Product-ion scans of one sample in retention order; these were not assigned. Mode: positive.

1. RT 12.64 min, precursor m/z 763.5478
763.5369;100 194.9978;78 179.0042;56 184.0723;48 761.5920;35 180.9835;35 181.0897;32 457.2202;32 761.5483;31 164.9848;31 318.1796;30 210.9948;29 760.5297;26 265.2510;24 426.2357;24 193.0807;23 745.6013;23 760.8259;23

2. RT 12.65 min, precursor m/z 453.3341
453.3341;100 187.0365;45 188.0413;5 205.0469;2 451.2706;1 451.2216;1 189.0408;1 123.0380;1 187.0014;1 264.1345;1 137.0562;1 197.0788;1 209.0784;1 337.1664;1 391.2071;1 411.1060;1 95.0442;1 112.0111;1

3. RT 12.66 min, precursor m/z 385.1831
385.1844;100 383.1677;37 137.0584;27 183.0660;25 123.0435;25 135.1213;21 383.2031;21 255.1180;17 331.0981;14 209.0836;13 252.1015;13 251.1593;13 217.0081;12 97.0659;12 131.0529;12 309.1328;12 330.2247;12 95.0477;11

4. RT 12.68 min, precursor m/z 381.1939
381.1904;100 313.1461;72 379.1668;32 223.0947;29 379.2107;28 379.2423;27 137.0588;25 215.0710;21 139.0418;18 125.0240;18 307.1714;18 193.0892;17 257.0909;16 143.0721;16 133.1022;15 151.0713;14 209.0795;14 227.0994;14

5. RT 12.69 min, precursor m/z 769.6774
769.6736;100 194.9942;72 179.0014;64 213.0057;45 180.9795;37 164.9861;30 214.9876;27 229.0028;25 195.9965;16 196.9734;16 210.9890;16 198.9951;15 176.9856;14 197.0069;13 766.7322;12 435.2760;11 267.0881;10 180.0009;10

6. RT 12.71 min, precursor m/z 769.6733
769.6746;100 179.0010;92 194.9953;70 229.0039;38 198.9916;33 180.9784;26 197.0115;20 213.0037;17 766.7338;14 164.9841;13 135.1185;10 178.9730;10 180.0019;9 210.9920;8 435.2802;8 111.1161;8 108.0567;8 176.9870;8

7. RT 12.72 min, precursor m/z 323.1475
323.1466;100 281.0756;42 297.1107;21 285.1067;15 321.2130;13 123.0397;11 282.0872;9 239.0674;8 257.0894;8 321.1371;8 241.0528;7 311.1348;7 203.0270;7 121.1004;7 191.0802;7 194.9693;7 223.1428;7 113.1302;6

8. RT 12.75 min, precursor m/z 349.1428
349.1444;100 347.2591;22 193.0856;16 293.1419;14 347.1844;13 249.1435;12 292.1815;11 121.0608;11 288.1374;10 145.1012;10 230.9627;10 256.2016;10 308.2927;10 80.9463;9 99.0306;9 243.0641;9 347.1595;8 192.9921;8

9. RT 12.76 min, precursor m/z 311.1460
309.1285;100 123.0396;89 179.0734;84 237.1076;73 209.1072;48 111.0049;41 251.0855;37 262.1582;37 193.0864;36 257.0731;36 185.0539;34 218.8699;34 293.2890;32 235.1281;31 163.0654;30 277.2198;30 201.0535;29 251.1356;28

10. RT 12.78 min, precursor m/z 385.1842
385.1825;100 383.2067;71 123.0426;58 137.0572;54 383.1694;44 237.1158;32 255.1241;19 253.1043;18 267.1212;16 338.3356;16 254.1097;15 83.0503;14 170.0620;14 198.2035;13 241.0520;13 247.1285;12 123.0717;12 247.1713;11

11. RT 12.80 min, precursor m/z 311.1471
311.1500;100 309.1346;47 123.0413;40 309.1697;39 137.0588;38 193.0834;31 200.0472;19 251.0879;19 151.1106;17 117.0674;15 253.0952;14 195.0961;14 182.0899;13 161.0538;12 163.1535;12 223.0954;11 111.0826;11 121.0730;10

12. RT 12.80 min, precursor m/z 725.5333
725.5339;100 707.5203;34 708.5224;16 722.7052;8 723.6879;7 368.2068;7 587.5330;7 371.2502;7 723.4597;6 722.4750;5 323.1416;5 723.5754;5 360.1812;5 280.2624;5 705.4741;4 709.5298;4 117.0950;4 280.1595;4

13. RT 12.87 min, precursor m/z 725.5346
725.5338;100 685.4404;42 722.6981;39 722.4878;31 295.1539;23 372.2563;21 709.5336;19 707.5157;17 330.1584;15 251.1148;14 337.2700;14 463.2545;14 723.5526;14 427.2968;14 688.5615;14 116.0731;13 303.1657;13 397.2348;13

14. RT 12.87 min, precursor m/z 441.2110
441.2176;100 439.2391;37 439.1995;27 124.0488;23 255.1247;22 267.1220;21 137.0583;18 369.1803;18 265.1357;18 165.0494;17 179.1033;16 311.1517;16 183.1004;15 421.1933;15 117.9560;15 147.1193;15 207.1006;15 163.0724;14

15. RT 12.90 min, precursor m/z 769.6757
769.6721;100 179.0009;50 194.9973;45 197.0126;23 213.0045;21 180.9809;20 180.0006;20 229.0040;16 164.9849;13 196.9760;13 449.3012;9 210.9908;8 229.9967;8 215.9901;8 119.0829;8 766.4988;8 182.9988;7 198.0123;6

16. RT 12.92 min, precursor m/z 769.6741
769.6756;100 179.0011;81 194.9954;51 229.0037;43 164.9858;36 213.0046;30 180.9812;27 197.0146;18 199.0062;14 195.9976;11 197.9749;11 165.9878;10 766.7520;10 210.9867;10 192.9767;9 198.0149;9 115.1106;9 199.9868;8

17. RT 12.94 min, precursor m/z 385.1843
385.1819;100 123.0408;70 255.1200;39 383.2025;38 137.0595;30 383.1600;24 253.1488;21 138.0632;19 295.1444;18 197.0752;18 181.0797;16 125.0219;16 179.0684;15 93.0267;15 225.0770;13 164.0802;13 237.1126;13 213.0711;12

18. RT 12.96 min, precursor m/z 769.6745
769.6708;100 179.0016;56 197.0109;36 194.9962;33 180.9804;25 164.9849;22 214.9878;16 196.9761;13 229.0010;12 198.9909;11 180.0030;10 195.9976;10 767.7288;9 213.0061;9 210.9908;9 229.9969;8 766.7219;7 181.9777;7

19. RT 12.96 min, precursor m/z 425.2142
425.2122;100 123.0408;37 351.1898;36 423.2035;35 367.1722;30 239.0915;30 423.2496;23 295.1166;23 137.0566;22 251.1222;22 151.0364;21 297.1541;20 163.0708;20 335.1808;19 293.1322;19 183.0654;18 265.0960;18 168.0245;17

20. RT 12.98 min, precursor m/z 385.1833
385.1806;100 295.1544;33 197.0784;31 137.0570;27 383.1512;25 253.1009;24 123.0414;23 341.0688;19 255.1222;18 285.0706;18 235.0939;17 170.9769;17 383.2087;14 288.0495;14 101.0732;13 102.8524;13 248.1700;13 226.1225;12

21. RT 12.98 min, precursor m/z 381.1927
313.1433;100 379.2072;37 379.1723;35 123.0413;32 209.0768;28 181.0862;27 193.0811;23 257.0814;21 253.1087;14 322.1295;13 279.0827;13 186.0613;13 211.0953;13 160.9814;12 196.0681;12 305.1926;12 322.1990;12 364.2076;12

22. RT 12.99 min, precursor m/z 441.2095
439.2314;100 441.2143;98 123.0418;73 439.1946;54 235.1298;44 137.0548;38 211.0924;36 97.0653;35 181.0824;33 209.0818;31 197.0820;29 193.0861;28 311.1433;28 253.1070;28 357.4254;25 439.2689;25 274.0428;24 327.1422;24

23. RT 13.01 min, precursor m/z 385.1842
385.1796;100 383.1616;67 125.0216;26 255.1136;23 383.2129;18 306.1829;18 137.0587;17 197.0804;16 242.1207;16 225.0784;16 179.1012;15 204.0350;15 181.0868;14 254.1049;14 197.1150;13 91.0529;13 123.0438;12 162.9926;12

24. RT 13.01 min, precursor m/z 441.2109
441.2085;100 123.0416;64 439.2322;57 237.1081;50 237.1514;46 295.1599;43 251.1238;32 439.1692;27 209.0827;26 80.9469;25 197.0787;25 221.1203;23 235.1315;22 137.0557;21 181.0813;21 393.2265;20 373.1808;20 117.9610;19

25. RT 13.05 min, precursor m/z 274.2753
274.2772;100 88.0733;10 144.0784;9 226.0477;6 239.1569;6 115.0540;5 179.1500;5 231.0460;5 153.0682;5 176.9894;5 202.0867;5 184.0756;4 230.2442;4 183.1024;4 172.0743;4 206.8905;4 170.8176;3 256.2599;3

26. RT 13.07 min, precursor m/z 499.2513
499.2501;100 497.2458;92 237.1120;65 123.0414;64 267.1121;31 147.0457;30 496.9840;29 181.0838;28 309.1616;28 177.0939;26 411.1968;25 293.1290;25 311.1427;24 295.1631;23 227.0800;22 347.2180;22 211.0958;22 426.1962;22

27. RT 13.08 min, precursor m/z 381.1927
381.1944;100 313.1442;54 379.1852;31 223.0917;27 257.0790;21 137.0537;19 379.1379;19 193.0864;19 215.0380;16 321.1641;15 325.1437;15 151.0792;14 221.0814;12 253.0927;12 323.1411;11 337.1935;10 124.0428;10 221.1114;10

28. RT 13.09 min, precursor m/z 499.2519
497.2791;100 497.2411;72 499.2589;53 181.0824;47 123.0430;42 423.1986;35 179.1090;25 351.1747;24 132.9991;23 311.1575;22 265.2539;21 465.1918;20 497.1446;20 309.1721;18 381.1864;18 211.0710;18 271.1533;17 193.0829;17

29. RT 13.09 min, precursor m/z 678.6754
678.6722;100 660.6588;42 264.2716;41 262.2506;34 278.2833;29 97.0663;27 280.2664;26 675.4619;26 268.2611;25 135.1135;25 292.3131;25 396.4176;24 676.6606;21 226.2533;20 291.2999;19 93.0688;18 121.0990;18 295.3244;18

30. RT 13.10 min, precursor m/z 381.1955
381.1900;100 313.1467;98 379.1678;53 379.2034;38 123.0410;31 379.2388;27 137.0580;24 197.0810;22 209.0770;19 223.0991;18 321.1819;18 257.0816;17 237.1114;15 223.0619;14 379.3068;14 181.0796;13 251.0887;11 306.1754;11

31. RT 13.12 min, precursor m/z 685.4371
685.4358;100 682.6826;14 683.6866;13 683.4719;11 267.1203;9 264.2711;9 683.6523;9 300.2898;8 154.0614;8 193.0856;7 181.0871;7 282.2787;7 683.5874;7 268.2630;6 221.1147;6 211.0120;6 253.1127;6 179.1465;6

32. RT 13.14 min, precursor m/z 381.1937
381.1894;100 313.1423;98 379.1698;56 137.0583;40 379.2286;28 255.0613;22 209.0711;21 121.0625;21 221.1164;19 229.0855;19 257.0829;19 182.0970;18 215.1047;18 319.2383;17 163.1457;16 267.0002;16 311.1676;15 329.2876;15

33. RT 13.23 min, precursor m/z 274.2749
256.1385;100 202.0891;68 88.0739;61 97.0648;57 239.1595;52 178.8561;46 107.9660;41 179.8489;39 230.0474;36 256.2663;35 259.0720;34 128.1082;30 172.0705;29 144.0826;28 225.9651;28 233.0144;23 272.0941;22 174.0935;21

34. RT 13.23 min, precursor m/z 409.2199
409.2242;100 407.2155;60 237.1115;54 407.2756;43 121.0622;31 349.1920;24 179.0634;24 261.1479;21 181.0900;19 151.0752;18 280.1721;17 305.2600;17 149.0615;17 327.1407;17 121.1033;16 305.1430;16 381.1726;16 191.0645;15

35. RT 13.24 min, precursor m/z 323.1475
323.1496;100 281.0795;22 321.1720;9 321.1324;8 321.2058;7 239.0721;7 257.0330;5 215.8892;5 193.0869;5 311.1310;5 294.0794;4 123.0432;4 243.8895;4 261.8943;4 251.1354;4 163.0772;3 191.0644;3 236.1089;3

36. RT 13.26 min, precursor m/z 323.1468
323.1486;100 281.0794;20 123.0415;8 321.1648;7 255.0642;5 321.2014;5 265.1093;5 239.0686;4 311.1317;4 282.0910;4 213.0536;4 193.0911;4 267.1247;4 297.1104;3 321.2295;3 294.0725;3 275.1260;3 230.8771;3

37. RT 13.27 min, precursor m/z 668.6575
668.6639;100 666.6771;82 282.2837;24 300.2891;23 648.6659;22 264.2672;21 223.0922;16 665.6728;15 666.5402;15 121.0625;14 197.0753;14 665.3851;14 123.1180;13 269.2615;13 270.2867;13 179.1043;13 323.1508;13 265.2549;12

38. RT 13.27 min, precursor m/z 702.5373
702.5286;100 683.5284;98 371.2536;44 684.5212;28 197.0799;27 406.2973;23 371.1066;22 699.3348;22 299.0637;21 209.0791;18 337.1729;18 688.7130;17 213.0063;16 383.2007;16 357.1586;16 685.5358;16 427.2719;15 699.6887;15

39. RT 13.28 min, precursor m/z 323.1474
323.1490;100 281.0773;21 321.1678;9 299.0887;9 282.0828;5 265.1070;5 255.0629;5 263.1268;4 249.1094;3 161.0228;3 181.0522;3 192.0412;2 271.0974;2 191.0242;2 193.0876;2 194.0517;2 141.0206;2 253.0936;2

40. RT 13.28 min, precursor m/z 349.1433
349.1442;100 347.1492;16 347.2608;13 246.0675;8 101.1012;7 213.0777;6 293.1404;6 291.1606;6 291.1848;5 152.0727;5 155.1182;5 310.1713;5 209.0805;5 121.0283;4 179.1061;4 193.0796;4 237.1419;4 312.1953;4

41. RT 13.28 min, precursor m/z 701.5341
701.5334;100 683.5286;56 697.6973;37 698.6973;35 699.3568;27 698.6547;26 684.5214;21 699.5980;20 148.0477;19 698.3322;18 237.1086;17 197.0799;17 579.9880;16 329.2447;15 683.4709;15 427.2821;15 371.2540;14 267.1280;14

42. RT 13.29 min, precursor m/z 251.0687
251.0658;100 137.0578;58 181.0862;39 193.0819;36 179.0672;29 97.0617;19

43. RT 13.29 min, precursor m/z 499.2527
497.2400;100 181.0867;40 253.1359;40 337.1677;29 251.0892;27 251.1199;26 123.0404;23 164.0859;23 191.0668;22 134.0546;22 151.0542;22 367.1730;21 496.2566;21 149.0556;20 437.2422;20 235.2411;19 205.0871;18 111.1190;18

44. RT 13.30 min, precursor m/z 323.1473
323.1489;100 281.0797;22 321.1730;8 321.1249;8 321.2378;5 282.0839;5 261.8962;5 299.0873;5 261.1157;4 205.0862;4 193.0857;3 209.0785;3 261.1488;3 284.1155;3 261.1745;3 229.0452;3 259.0681;2 284.2903;2

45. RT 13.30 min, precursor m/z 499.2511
499.2512;100 497.2760;44 251.1302;39 497.2321;38 237.1131;36 295.1628;28 497.1643;25 123.0440;25 177.0892;23 253.1046;22 101.0614;19 137.0557;19 195.1017;19 127.0776;18 211.0990;18 237.0724;18 329.1462;17 496.3083;17

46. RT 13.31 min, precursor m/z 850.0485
808.0060;100 850.0538;22 371.1042;16 808.9991;15 355.0671;14 261.2158;12 655.9724;12 240.2430;12 245.9321;12 845.6085;12 319.9337;12 563.5148;12 807.9327;12 505.3047;11 359.9467;10 520.5342;10 563.9485;10 195.0004;10

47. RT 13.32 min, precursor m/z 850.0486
807.9992;100 809.0048;15 285.0078;13 207.0330;9 501.0189;8 228.9123;7 268.9855;7 223.0633;7 358.2562;7 675.9930;7 550.4861;7 846.6737;7 465.3468;6 565.5325;6 371.1044;6 415.2011;6 339.9475;6 490.1987;5

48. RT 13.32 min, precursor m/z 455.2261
455.2194;100 187.0396;34 453.2058;31 436.4405;27 453.2492;25 195.1003;25 453.3268;24 193.0856;22 327.1454;20 359.2849;20 123.0428;18 267.1229;18 353.2009;16 359.1795;15 325.1676;15 329.1649;15 324.1472;14 265.1883;13

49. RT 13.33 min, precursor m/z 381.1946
313.1429;100 379.1700;52 379.2098;39 197.0793;24 201.0557;24 209.0782;23 121.0639;23 193.0809;23 257.0755;22 181.0833;22 321.1701;19 237.1192;17 313.0546;17 307.1550;16 233.1492;16 264.1006;16 124.0882;16 215.1809;15

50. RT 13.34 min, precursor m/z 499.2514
497.2324;100 182.0901;66 137.0576;54 237.1109;53 163.0750;46 239.0891;41 253.1076;40 229.0071;38 179.1061;37 319.2232;35 307.1582;34 496.2564;31 179.1812;30 259.1483;30 271.7593;30 245.1237;29 116.0814;27 325.1921;27

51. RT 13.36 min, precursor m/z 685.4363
685.4371;100 682.6793;50 197.0808;30 683.6746;27 300.2910;23 296.2916;16 682.4575;16 625.5131;15 278.3288;15 313.3405;15 682.3629;14 137.0537;14 383.1570;13 458.3469;13 286.2672;12 319.1889;12 389.2673;12 681.6821;12

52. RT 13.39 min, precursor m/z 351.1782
351.1806;100 349.1909;54 349.1406;45 123.0417;41 349.2777;37 179.1018;20 137.0576;16 274.1021;14 285.9540;14 289.1153;14 88.0741;13 181.0789;13 158.9950;12 219.1357;12 193.0844;12 116.0671;11 164.0765;11 125.0219;11

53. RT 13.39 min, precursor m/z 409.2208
409.2175;100 407.2021;46 237.1097;33 123.0431;20 223.0947;19 209.0762;16 407.2735;15 351.1835;13 407.2444;13 179.1044;11 164.0853;10 205.0903;8 241.1028;8 267.1686;8 155.0633;8 136.1207;8 148.0886;8 279.1541;8

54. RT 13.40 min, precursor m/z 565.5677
310.3121;100 282.2787;96 565.5714;87 283.2736;38 311.3202;35 299.3065;33 281.2938;27 327.3304;25 563.3044;24 349.2033;18 139.0388;17 435.2629;17 209.0792;17 563.3843;16 563.4297;15 251.2029;15 312.3291;15 279.0730;13

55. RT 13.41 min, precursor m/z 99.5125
97.0099;100 88.0044;45 78.9979;15 87.9894;12 79.0827;6 98.0042;5

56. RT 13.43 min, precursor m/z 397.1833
397.1775;100 395.1971;73 123.0390;59 395.2466;42 395.1313;39 83.0904;26 207.0987;24 395.3490;22 193.0806;21 237.1257;21 323.2340;21 109.0986;18 115.9629;18 323.1114;18 332.0027;18 181.0818;18 393.1535;18 256.2657;17

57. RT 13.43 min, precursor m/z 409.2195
409.2159;100 407.1993;41 407.2400;31 351.1778;20 347.1881;19 194.0878;16 165.0536;15 223.0960;14 349.1531;13 407.1360;11 281.1448;11 123.0810;10 209.0880;10 224.0957;10 349.2007;10 123.0428;10 293.1439;10 125.0199;9

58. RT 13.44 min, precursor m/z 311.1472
311.1443;100 309.1315;56 181.0845;44 237.1096;35 309.1696;25 193.0848;24 187.0356;22 309.1952;20 151.0914;18 251.1275;18 253.1011;17 148.0462;16 149.0281;16 138.0610;15 265.0893;15 123.0343;13 169.0468;13 251.1577;13

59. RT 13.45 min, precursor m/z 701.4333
645.3668;100 646.3726;40 647.3777;13 699.5923;13 697.6904;11 441.1135;7 699.6725;7 430.2387;7 699.5341;7 686.6691;7 645.2981;6 317.3181;6 115.9635;6 301.3104;6 387.2142;6 295.1526;6 287.1950;5 671.3982;5

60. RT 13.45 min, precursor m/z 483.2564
481.2449;100 483.2635;73 295.1565;63 123.0451;33 138.0625;33 95.0845;32 251.1250;32 221.0788;30 250.1662;27 137.0567;23 367.1860;22 307.1527;21 181.0815;20 373.2307;20 212.1077;19 140.9990;18 253.1402;18 171.0674;17

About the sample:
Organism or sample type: Citrus sinensis
MS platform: maXis 4G
Study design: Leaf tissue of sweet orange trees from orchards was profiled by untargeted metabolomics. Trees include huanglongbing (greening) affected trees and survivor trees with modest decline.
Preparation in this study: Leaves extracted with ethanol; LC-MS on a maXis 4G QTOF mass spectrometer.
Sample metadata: extract: ethanol; method: maXis 4G LC-MS; material: leaf
Title: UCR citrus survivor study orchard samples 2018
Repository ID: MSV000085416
